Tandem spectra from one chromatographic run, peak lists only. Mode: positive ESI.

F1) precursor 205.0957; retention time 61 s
  Ion m/z     Abund
  84.9588         7
 105.0682         8
 115.0513        19
 117.0587        21
 118.0640       100
 119.0687         9
 130.0654        10
 132.0805         8
 142.0653        25
 143.0712        39
 144.0796        40
 146.0583        75
 147.0631        12
 159.0673         7
 159.0883         8
 170.0575        11
 178.0498         8
 188.0682         8

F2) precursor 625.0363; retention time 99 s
  Ion m/z     Abund
 477.9904         5
 540.0068        12
 558.0177         4
 622.0282       100
 623.0320        18

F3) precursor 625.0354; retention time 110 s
  Ion m/z     Abund
 477.9901         4
 540.0065        12
 622.0283       100
 623.0313        19

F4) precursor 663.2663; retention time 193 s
  Ion m/z     Abund
 134.0582        32
 138.0898        27
 146.0596        37
 150.0536        16
 162.0541        40
 164.0688        46
 180.1015        17
 182.0802        48
 271.1431       100
 272.1460        17
 287.1389        27
 297.1210        37
 313.1539        65
 314.1595        25
 464.1842        17
 464.2210        24
 601.2634        24
 619.2743        17

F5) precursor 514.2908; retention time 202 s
  Ion m/z     Abund
  84.0808        10
 107.0476         8
 144.1012        12
 149.0626         6
 164.0683         4
 206.1169       100
 207.1213        10
 277.1899        15
 292.1540        27
 293.1582         8
 321.1786         5
 497.2639        31
 498.2697        14
 514.2912        74

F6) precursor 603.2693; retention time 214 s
  Ion m/z     Abund
 227.0589        21
 245.0694        41
 246.0734         4
 263.0799        56
 264.0839         6
 415.1646       100
 416.1674        20
 417.1687         4
 433.1734         5

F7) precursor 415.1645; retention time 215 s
  Ion m/z     Abund
 209.0494        27
 227.0589        68
 228.0610         5
 245.0690       100
 246.0702         8
 263.0793        89
 264.0845         9
 281.0917         6
 413.2534         4
 415.1631         7

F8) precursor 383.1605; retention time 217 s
  Ion m/z     Abund
 130.0677         4
 146.0595         5
 158.0593        10
 159.0676       100
 160.0718        11
 174.0556        33
 175.0636         6
 187.0860        60
 188.0909         7
 202.1087        28
 203.1112         8
 278.0836         6
 340.1169        62
 341.1244        10
 383.1586        26

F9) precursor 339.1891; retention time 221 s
  Ion m/z     Abund
  93.0693         5
 124.0748        11
 126.0888         4
 136.0743        39
 164.0694       100
 165.0455         8
 165.0744        11
 182.0816        13
 323.1218         7
 337.1569         4

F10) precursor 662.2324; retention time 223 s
  Ion m/z     Abund
 267.1015        21
 295.0967       100
 296.1002        18
 313.1077        12

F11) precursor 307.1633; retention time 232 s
  Ion m/z     Abund
  92.0484        16
 105.0691         5
 108.0432        56
 110.0565         4
 127.0498         5
 138.0903         8
 141.0527         5
 154.0605        15
 155.0680         5
 156.0104        34
 156.0758       100
 173.0558        16
 202.1231         4
 207.0320         4
 218.0196         8
 230.0844         4
 230.1156         4
 245.1037        11

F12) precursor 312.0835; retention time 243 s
  Ion m/z     Abund
  92.0487        20
 108.0440        41
 109.0470         6
 145.1008         4
 154.0603        13
 155.0675         8
 156.0104        29
 156.0764       100
 157.0810         6
 173.0596        11
 218.0229         5
 230.0795         4
 245.1056        13

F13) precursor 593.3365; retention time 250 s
  Ion m/z     Abund
 137.0591         6
 271.1457         4
 301.1461         5
 335.1222         5
 343.1680        34
 344.1739       100
 345.1802        22
 346.1755         5
 367.2081         5
 468.2535        11
 469.2600        20
 470.2664        15
 591.3235         4
 593.3329        42

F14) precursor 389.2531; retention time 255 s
  Ion m/z     Abund
  95.0844         5
 121.1022         6
 132.0557         5
 179.0307         5
 195.1133         5
 199.1105         5
 387.1992         8
 389.2510       100

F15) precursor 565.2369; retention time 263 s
  Ion m/z     Abund
 121.0637        41
 122.0667         4
 137.0572         5
 208.0714         5
 237.0926         6
 238.0943         6
 263.0703       100
 264.0753        19
 277.1415         4
 279.1778         5
 400.1588        46
 401.1605        16
 416.1369         6
 428.1472        38
 429.1599        14
 531.2560         5
 563.2761        10
 563.3359        17

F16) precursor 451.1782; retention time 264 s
  Ion m/z     Abund
 105.0707         8
 107.0475         9
 121.0657         5
 133.0638       100
 134.0671         9
 145.0639        25
 171.0796        17
 175.0755        15
 187.0761         5
 239.1071        17
 265.1200        11
 275.1096         6
 291.1458         4
 293.1188         5
 319.1319         6
 413.1803         4
 415.1557        22
 416.1574         4

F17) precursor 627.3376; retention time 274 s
  Ion m/z     Abund
 126.0896        23
 150.0887         7
 166.0850        25
 168.1046         8
 180.0674         6
 184.0971        16
 209.0692         7
 275.1799        13
 291.1723        47
 292.1716         9
 293.1902        10
 309.1745        14
 351.2142         7
 477.9988         6
 542.0230         6
 560.0215         6
 624.0362       100
 625.0356        12

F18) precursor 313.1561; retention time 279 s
  Ion m/z     Abund
 225.0909         5
 253.0857       100
 254.0891        16
 267.1039        11
 295.0963         5

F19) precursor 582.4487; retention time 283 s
  Ion m/z     Abund
 114.0908         2
 142.1218        19
 143.1242         3
 195.1023         3
 197.1662         4
 199.1808        10
 213.1942         5
 254.2256         3
 272.2356        27
 353.2353         7
 388.2021         3
 582.4493       100

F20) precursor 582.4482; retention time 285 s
  Ion m/z     Abund
 123.0423         4
 142.1242         5
 179.1064         4
 200.1829         5
 252.0900         4
 272.2323        11
 295.1515         4
 369.1902         4
 523.4232         5
 564.4386         4
 579.3775         4
 582.4506       100

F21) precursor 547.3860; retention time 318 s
  Ion m/z     Abund
 115.0825         6
 147.0447         6
 193.0822         6
 238.1185         7
 253.0948         6
 264.2325         5
 306.2538         7
 310.2410        27
 334.2502        15
 335.2417         6
 341.1617         5
 397.3195        22
 398.3194        11
 544.2733         6
 545.3135        13
 545.3465        15
 547.3850       100

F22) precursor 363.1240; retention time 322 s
  Ion m/z     Abund
 251.0716         3
 262.0632         5
 263.0735         7
 273.0875         3
 276.0767         4
 277.0877        35
 278.0898         8
 287.1141         3
 289.0878         4
 291.1083         4
 292.1048         3
 303.1066         2
 319.0967         3
 319.1355         5
 331.0969         2
 335.1295         9
 348.1036         4
 363.1245       100

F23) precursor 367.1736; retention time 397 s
  Ion m/z     Abund
 149.0137         4
 179.0664         5
 237.1091         4
 282.2891         5
 293.1392         6
 347.2656        13
 348.2629         6
 365.1884         5
 365.2693       100

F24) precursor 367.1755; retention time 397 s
  Ion m/z     Abund
 237.1089         5
 347.2581        15
 365.2708       100

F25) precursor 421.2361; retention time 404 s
  Ion m/z     Abund
  82.0745         4
  91.0536         6
 107.0841         5
 110.0698         5
 121.0997         6
 133.1011         5
 135.1182         4
 146.9812        50
 203.0444         6
 221.0564        46
 237.1106         6
 295.1419         5
 321.1464        83
 322.1508        14
 351.1879         6
 419.1917        10
 421.2368       100

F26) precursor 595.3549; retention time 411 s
  Ion m/z     Abund
  89.0588         6
 133.0860        19
 144.0765        13
 149.0966         8
 177.1171         6
 247.2157         7
 375.2090         6
 407.2050         8
 411.2292         6
 494.2628         6
 495.2562        12
 566.0088         6
 566.3292         6
 577.2552        13
 578.2492         6
 593.3519        18
 593.6745        10
 595.3541       100

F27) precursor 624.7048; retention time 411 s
  Ion m/z     Abund
 477.9935         5
 540.0115        11
 558.0241         4
 622.0345       100
 623.0372        19
 624.7021         4

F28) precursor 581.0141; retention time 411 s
  Ion m/z     Abund
  87.0449         5
  89.0626         5
 121.0641         8
 133.0852        11
 144.0775         6
 177.1142         6
 247.2056         5
 287.0564         8
 305.1808         6
 411.2191         6
 529.8239         9
 539.2724        12
 551.3240         6
 565.2560         7
 578.6760         7
 579.0014        11
 579.2648        11
 581.0123       100

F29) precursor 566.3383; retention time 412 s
  Ion m/z     Abund
  89.0608         7
 121.0632         5
 123.0819         5
 133.0846         9
 153.0564         6
 165.0903        12
 175.0992         5
 177.1130        11
 181.0849         7
 247.2074         6
 363.1828        10
 451.2261         7
 479.2564         7
 495.2585        11
 539.2795         7
 564.3312        14
 564.6635        10
 566.3345       100

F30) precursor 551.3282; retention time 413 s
  Ion m/z     Abund
  87.0449         6
 121.0641         9
 133.0856        22
 166.0921         7
 177.1125         8
 251.1307         7
 407.2039         7
 408.2072         6
 449.2314         8
 451.2416         8
 466.2488         6
 495.2742        10
 523.2764        27
 524.2836        12
 525.2897        14
 549.3386        21
 549.6494        10
 551.3282       100

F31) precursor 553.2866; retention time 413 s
  Ion m/z     Abund
  89.0591         8
 123.0417         6
 147.0793         4
 177.1119         6
 237.1109         6
 451.2362         4
 494.2797         4
 495.2749         4
 507.2524         4
 522.3061         4
 523.2744        23
 524.2744         8
 525.2875         9
 537.4074         4
 551.2729        23
 551.3268        67
 551.6647        45
 553.2863       100

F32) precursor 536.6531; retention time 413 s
  Ion m/z     Abund
  89.0592        15
 121.0638        21
 133.0857        20
 165.0890         8
 166.0919        14
 177.1142        13
 195.1029         9
 209.0779         8
 247.2070        11
 251.0788         8
 293.1756         7
 305.1703         7
 451.2287        11
 495.2654         8
 508.2165         8
 534.6461        13
 534.9620         8
 536.6487       100

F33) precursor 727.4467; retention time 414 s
  Ion m/z     Abund
  89.0613         3
 121.0639         1
 124.0818         2
 133.0869         5
 166.0954         2
 177.1136         2
 181.0858         1
 247.2077         3
 248.2108         1
 291.2350         2
 407.2121         1
 451.2315         1
 463.2538         1
 683.4154         2
 683.9072         3
 724.4384         1
 725.4469         1
 727.4423       100

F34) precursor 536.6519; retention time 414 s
  Ion m/z     Abund
  81.0685         9
  89.0591        13
 119.0852         9
 133.0848        17
 147.0823        13
 165.0882        14
 177.1128        20
 199.0903        11
 261.1659         9
 309.1720        12
 331.1764        14
 375.2012         9
 425.2383        12
 451.2279         9
 495.2584        16
 534.6556        12
 534.9894        11
 536.6494       100

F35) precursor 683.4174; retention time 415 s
  Ion m/z     Abund
  87.0426         1
  89.0588         2
 121.0643         1
 124.0795         1
 131.0686         1
 133.0855         2
 135.0831         2
 147.0801         1
 165.0921         1
 177.1120         2
 247.2053         3
 407.2073         1
 639.3897         1
 640.3672         2
 680.4072         1
 680.9037         2
 681.4109         1
 683.4154       100

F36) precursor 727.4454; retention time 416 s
  Ion m/z     Abund
  89.0595         5
 123.0422         2
 133.0850         6
 147.0811         1
 177.0891         2
 177.1151         2
 188.1036         1
 247.2080         2
 253.1467         1
 291.2365         1
 311.1541         1
 495.2619         1
 639.4476         1
 683.4186         3
 683.9197         4
 724.4951         1
 725.4374         1
 727.4435       100

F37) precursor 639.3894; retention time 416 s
  Ion m/z     Abund
  89.0601         2
 121.0649         2
 133.0867         2
 165.0990         1
 177.1118         2
 207.1400         1
 247.2114         2
 289.6916         1
 353.2020         1
 363.1833         1
 395.1673         1
 495.2625         1
 595.3567         1
 636.3771         3
 637.3828         1
 637.4310         2
 637.7010         1
 639.3914       100

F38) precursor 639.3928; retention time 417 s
  Ion m/z     Abund
  87.0436         2
  89.0589         1
 121.0631         3
 133.0871         4
 144.0685         1
 147.0794         1
 177.1108         2
 209.0824         1
 247.2080         3
 248.2123         2
 291.2325         1
 345.1174         1
 351.1833         1
 576.3176         2
 595.3520         1
 636.3812         2
 637.3679         1
 639.3966       100

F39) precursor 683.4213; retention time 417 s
  Ion m/z     Abund
 117.0928         1
 121.0656         3
 133.0877         1
 179.0685         1
 197.0773         1
 238.1207         1
 283.1177         1
 293.1854         1
 295.1544         2
 366.2658         1
 451.2270         2
 457.2375         1
 639.3841         1
 681.3115         1
 681.4199         2
 683.4233       100

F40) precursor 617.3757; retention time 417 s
  Ion m/z     Abund
 125.9910         4
 133.0852         7
 163.1138         3
 248.9803         3
 287.9494         4
 309.9521         3
 331.9564         7
 353.9536         3
 393.9746        12
 413.9777         6
 415.9736         6
 455.9945        10
 475.9971        12
 477.9957        19
 540.0124        44
 558.0214        15
 615.3740         3
 617.3741       100

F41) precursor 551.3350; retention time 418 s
  Ion m/z     Abund
  89.0590        87
 111.0455        45
 121.0632        65
 123.0418        64
 133.0851       100
 137.0573        48
 145.1051        44
 175.0327        40
 195.1048        36
 207.0957        46
 251.1028        45
 269.2650        36
 287.1503        38
 367.1777        36
 465.2363        36
 549.3222        63
 549.3488        77

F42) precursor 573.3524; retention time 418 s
  Ion m/z     Abund
  89.0589         4
  95.0877         4
 102.0669         3
 133.0846         5
 147.0809         3
 177.1142         3
 197.0788         3
 227.1272         3
 237.1122         6
 247.2077         8
 251.1267         3
 389.2801         3
 451.2372         4
 515.3199         4
 570.3243         4
 571.3656         3
 571.4042         4
 573.3456       100

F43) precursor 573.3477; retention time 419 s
  Ion m/z     Abund
  89.0553         7
 105.0690         6
 121.0663         7
 123.0402        21
 133.0851        10
 166.0992         7
 195.1019         7
 197.0793         9
 223.0953         6
 237.1136         8
 247.2086        11
 269.1355         7
 291.2303         9
 329.1613         7
 540.3939         6
 570.3408        11
 570.3882         6
 573.3463       100

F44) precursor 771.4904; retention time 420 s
  Ion m/z     Abund
 123.0440         1
 133.0871         2
 140.0724         1
 771.4942       100

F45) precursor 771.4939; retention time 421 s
  Ion m/z     Abund
 109.1051         1
 274.1855         1
 357.1570         1
 654.3971         1
 727.9474         1
 735.4317         1
 771.4929       100

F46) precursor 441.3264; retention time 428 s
  Ion m/z     Abund
  89.0610        41
 105.0690        32
 109.0982        23
 121.0647       100
 121.1012        35
 131.0893        27
 133.1015        45
 138.0657        22
 147.0814        35
 165.0938        32
 175.1457        25
 189.1631        30
 191.1771        22
 193.0863        34
 237.1108        28
 251.1276        25
 439.2372        25
 441.3324        37

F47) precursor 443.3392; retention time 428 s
  Ion m/z     Abund
  89.0600         3
 121.0643        11
 121.1012         6
 123.0414         5
 123.1180         4
 135.0832         4
 149.0941         5
 149.1329         3
 161.0937         3
 161.1347         4
 165.0923         3
 175.1478         3
 179.0698         3
 247.2084         3
 251.1332         3
 441.3210         4
 441.3769         3
 443.3387       100

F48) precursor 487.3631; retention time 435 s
  Ion m/z     Abund
 126.0626         2
 177.0909         3
 209.0797         3
 283.1219         2
 443.3484         3
 485.3339         3
 487.3639       100

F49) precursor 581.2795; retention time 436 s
  Ion m/z     Abund
 123.0424        11
 237.1118         6
 286.0493        86
 287.0581        75
 288.0571        18
 423.1416         6
 435.1408         4
 481.3355         4
 535.2791         6
 563.2664        70
 564.2711        27
 565.2758        10
 566.2713         6
 578.4243         4
 579.2153         4
 579.3726         3
 581.2802       100

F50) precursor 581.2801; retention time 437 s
  Ion m/z     Abund
 123.0417         6
 123.0771         4
 167.1411         4
 193.0883         6
 209.0792         5
 251.1273         6
 257.0555         4
 286.0507        61
 287.0565        65
 293.1359         4
 311.1494         8
 423.1422         6
 453.1519        14
 545.2473         6
 563.2683        84
 564.2708        31
 565.2750        16
 581.2776       100

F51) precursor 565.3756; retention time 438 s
  Ion m/z     Abund
 119.0858         1
 123.0431         2
 123.0781         1
 199.1009         2
 209.0788         2
 249.0612         1
 271.0657         2
 303.1398         2
 519.2367         2
 562.3961         3
 563.3810         2
 565.3774       100

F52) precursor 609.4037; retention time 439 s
  Ion m/z     Abund
 111.0807         2
 123.0434         3
 199.0956         3
 237.1139         3
 269.1384         4
 279.1604         3
 295.1506         3
 307.1583         3
 311.1546         3
 606.4158         3
 607.3307         2
 607.4039         4
 609.4052       100

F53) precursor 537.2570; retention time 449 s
  Ion m/z     Abund
 123.0422         3
 283.2669         2
 340.3259         5
 408.2406         2
 440.2264         3
 464.2236        25
 465.2254         9
 466.2374         2
 477.2311         3
 478.2360         2
 479.2376         2
 509.2610         6
 510.2662         2
 519.2588         2
 523.2322         2
 534.4044         2
 535.3377         2
 537.2537       100

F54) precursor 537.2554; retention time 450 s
  Ion m/z     Abund
 109.1005         2
 123.0411         3
 237.1122         3
 340.3229         4
 440.2284         6
 463.2522         2
 464.2258        26
 465.2285        11
 477.2310         3
 478.2492         2
 481.2691         2
 509.2606         4
 510.2587         4
 519.2412         2
 520.2451         2
 522.2347         2
 535.3443         2
 537.2552       100

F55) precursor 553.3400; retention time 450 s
  Ion m/z     Abund
  81.0686         3
  89.0574         4
 101.0571         3
 137.0573         4
 165.0549         4
 195.1039         3
 209.0787         4
 210.0836         3
 219.1017         3
 221.1167         3
 223.0940         5
 237.1107         8
 241.1104         4
 295.1544         7
 441.2154        10
 551.2708        16
 551.3705         5
 553.3388       100

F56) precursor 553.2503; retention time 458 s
  Ion m/z     Abund
 237.1112         3
 463.2574         4
 465.2338         4
 466.2369         3
 480.2245         3
 481.2648        17
 482.2679         6
 507.2462         4
 509.2625        28
 510.2618         9
 524.2444         6
 525.2543        28
 526.2579        10
 535.2415         5
 550.3453         3
 551.2684         8
 551.3649         6
 553.2502       100

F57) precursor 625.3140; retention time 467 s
  Ion m/z     Abund
 477.9943         5
 540.0086        13
 558.0222         5
 622.0342       100
 623.0357        24

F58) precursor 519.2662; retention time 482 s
  Ion m/z     Abund
 123.0422         3
 137.0936         2
 179.0671         4
 197.0733         3
 209.0802         2
 251.0470         4
 255.1198         2
 307.1128         5
 308.1205         5
 363.1747         6
 448.2263         2
 449.2762         4
 462.2424         8
 478.2509         3
 492.2247         3
 493.2668         7
 517.3945         2
 519.2658       100

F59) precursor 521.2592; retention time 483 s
  Ion m/z     Abund
 449.2727         4
 450.2860         1
 462.2499         4
 463.2486         3
 493.2642         3
 494.2619         1
 519.2671        26
 521.2592       100

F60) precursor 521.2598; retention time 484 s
  Ion m/z     Abund
 231.0995         1
 235.1304         2
 251.1316         2
 434.2512         2
 447.2173         2
 449.2800         2
 462.2440         6
 463.2459         3
 478.2367         2
 479.3270         1
 493.2636         3
 494.2680         2
 519.2646        28
 521.2600       100

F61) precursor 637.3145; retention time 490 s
  Ion m/z     Abund
 148.1171         4
 265.1113         5
 267.1186         6
 293.1338         4
 295.1207         8
 295.1490         5
 309.1308         5
 323.1521         4
 337.0210        14
 393.0890        33
 519.2711         8
 525.1888        44
 526.1815        12
 552.2714        12
 581.2470       100
 582.2543        34
 583.2532         6
 637.3083        33

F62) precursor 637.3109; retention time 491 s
  Ion m/z     Abund
 147.1167         9
 239.0475         6
 307.1529         6
 337.0297        29
 349.2777         7
 351.1806         7
 393.0884        31
 394.0938         6
 519.2625         8
 525.1863        38
 526.1847        12
 552.2823        17
 553.2725        13
 581.2473       100
 582.2523        33
 635.4324         8
 635.4818         7
 637.3162        13

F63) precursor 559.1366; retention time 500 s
  Ion m/z     Abund
 123.0434         6
 137.0551         8
 181.0844         7
 193.0790         6
 195.0977        11
 197.0801         6
 209.0780         7
 223.0977         6
 235.1319         6
 237.1139        10
 255.1224         7
 295.1585        10
 299.0683         6
 301.2132        20
 309.1355         5
 353.1964         5
 557.2433         8
 559.1349       100

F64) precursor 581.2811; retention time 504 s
  Ion m/z     Abund
 123.0399         2
 179.0669         2
 181.0842         2
 223.0982         4
 237.1098         4
 323.1453         3
 327.2326         2
 353.1922         2
 367.1924         2
 436.2462         2
 521.2664         3
 549.2603         9
 550.2633        13
 551.2617         5
 552.2819         2
 553.2824         5
 579.3268         2
 581.2811       100

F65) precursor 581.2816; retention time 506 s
  Ion m/z     Abund
 123.0419        10
 181.0800         5
 193.0834         5
 237.1086        13
 242.8500         7
 295.1575         6
 323.1487         7
 329.1605         6
 337.1519         5
 367.1689         4
 393.1995         5
 549.2551         8
 550.2675        16
 551.2579        13
 553.2849        18
 579.3120         5
 581.2784       100

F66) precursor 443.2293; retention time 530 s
  Ion m/z     Abund
  95.0852        14
 109.0662        10
 109.1018        16
 121.0991        16
 123.0437        23
 123.0800        12
 123.1181        14
 135.1159        24
 147.1147        13
 149.0957        44
 149.1318        18
 177.1647        11
 193.0850        12
 219.2111        15
 287.2392        15
 311.1421        11
 423.3694        22
 441.3748       100

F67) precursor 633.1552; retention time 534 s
  Ion m/z     Abund
 123.0409         4
 181.0837         3
 193.0848         3
 197.0757         5
 209.0790         3
 223.0971         3
 237.1107         3
 253.1051         4
 287.0102         3
 295.1510         3
 301.0623         3
 311.1500         4
 329.2473         5
 355.0797         4
 357.0689         7
 630.4096         3
 631.4683         4
 633.1545       100

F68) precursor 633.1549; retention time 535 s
  Ion m/z     Abund
 123.0398         3
 137.0589         5
 181.0857         5
 195.1003         6
 197.0781         3
 223.0970         4
 237.1123         5
 265.1065         3
 291.1625         5
 295.1494         4
 309.1284         4
 309.1676         4
 327.1760         3
 329.1643         5
 329.2393         3
 357.0690         4
 631.4455         4
 633.1536       100

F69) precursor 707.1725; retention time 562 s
  Ion m/z     Abund
 123.0397         5
 137.0569         5
 161.0602         3
 165.0521         3
 195.0995         3
 197.0784         5
 223.0642         4
 235.1347         3
 237.1093         4
 242.8524         3
 295.1468         4
 329.1639         3
 343.0204         3
 360.0289         3
 385.1867         3
 705.3979         5
 705.4943         3
 707.1736       100

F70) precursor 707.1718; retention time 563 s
  Ion m/z     Abund
  80.9479         3
 123.0419         5
 137.0575         2
 181.0806         2
 197.0774         2
 211.0913         2
 223.0980         3
 224.0670         2
 225.0676         3
 295.1559         3
 311.1476         2
 323.1406         2
 356.0703         2
 357.0692         3
 360.0291         2
 704.5175         3
 705.4103         2
 707.1723       100

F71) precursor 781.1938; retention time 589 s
  Ion m/z     Abund
 123.0425         4
 181.0847         7
 193.0841         7
 197.0783         3
 211.0951         4
 235.1315         4
 237.1115         7
 265.1052         3
 295.1501         4
 299.0635         4
 323.1519         4
 325.1570         3
 337.1687         5
 361.0310         7
 367.1742         5
 381.1852         4
 385.1887         5
 781.1918       100

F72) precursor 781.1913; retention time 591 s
  Ion m/z     Abund
 123.0400         9
 137.0563         4
 181.0833         5
 211.0925         3
 223.0991         5
 237.1082         4
 249.1122         4
 253.1012         4
 255.1238         6
 355.0675         7
 357.0727         9
 358.0680         5
 361.0214         4
 367.1737         3
 373.1099         4
 385.1814         6
 431.0940         3
 781.1918       100

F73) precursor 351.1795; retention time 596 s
  Ion m/z     Abund
 123.0398        12
 177.0853        11
 179.0668        17
 179.1056        17
 193.0857        14
 219.1030         9
 221.1126         8
 223.0953         9
 233.1173        10
 235.0947        52
 235.1317        11
 237.1114        32
 291.1561        10
 293.1363       100
 294.1402        24
 295.1590        12
 349.2004        29
 351.1811        55

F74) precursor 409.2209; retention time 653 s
  Ion m/z     Abund
 123.0419        17
 179.0680        60
 179.1042        29
 181.0832        18
 195.0997        28
 209.0782        17
 223.0946        38
 235.1317        15
 237.1106       100
 279.1600        15
 293.1379        25
 295.1481        16
 347.1856        14
 349.1664        23
 351.1797        29
 407.2083        22
 407.2379        16
 409.2216        40

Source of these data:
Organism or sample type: Ceratotherium simum simum
Instrument: maXis
Preparation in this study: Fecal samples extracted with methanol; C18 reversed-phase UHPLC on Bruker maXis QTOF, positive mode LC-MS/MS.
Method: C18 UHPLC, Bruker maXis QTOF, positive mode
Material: feces
Extract: methanol
Title: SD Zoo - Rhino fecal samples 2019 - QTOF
